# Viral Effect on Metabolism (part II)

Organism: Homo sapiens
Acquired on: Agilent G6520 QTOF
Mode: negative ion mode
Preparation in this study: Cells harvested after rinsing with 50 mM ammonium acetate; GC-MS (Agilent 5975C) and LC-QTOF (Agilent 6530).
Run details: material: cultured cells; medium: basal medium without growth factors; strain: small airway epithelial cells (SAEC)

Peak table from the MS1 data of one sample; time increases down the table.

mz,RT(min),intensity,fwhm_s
263.046,8.37,1.2e3,22
289.075,8.37,9.0e2,8
354.852,8.37,8.3e2,18
156.985,8.39,8.6e2,10
388.814,8.40,1.0e3,93
262.074,8.40,9.6e2,25
286.913,8.40,7.9e2,8
311.168,8.42,1.0e3,112
447.271,8.42,1.0e3,51
172.025,8.44,1.1e3,14
196.987,8.44,9.1e2,5
307.011,8.45,8.8e2,24
444.972,8.47,1.5e3,166
262.070,8.47,9.4e2,31
138.019,8.47,9.3e2,45
178.971,8.47,8.4e2,13
128.035,8.49,1.8e3,14
444.969,8.49,1.3e3,13
265.030,8.49,8.6e2,6
287.098,8.49,7.9e2,12
273.096,8.50,1.2e3,85
234.048,8.50,8.8e2,20
255.024,8.52,1.6e3,8
351.088,8.54,8.8e2,17
144.993,8.55,8.9e2,20
185.154,8.55,8.1e2,36
178.968,8.57,9.6e2,12
196.992,8.57,9.4e2,15
200.131,8.57,7.9e2,14
344.985,8.59,1.5e3,44
354.853,8.59,1.3e3,26
194.988,8.60,1.3e3,30
134.974,8.60,1.1e3,17
289.070,8.60,1.1e3,16
448.264,8.60,8.5e2,21
194.054,8.62,1.1e3,8
276.048,8.62,9.6e2,48
249.974,8.62,8.5e2,30
265.031,8.64,1.2e3,7
244.988,8.64,8.6e2,4
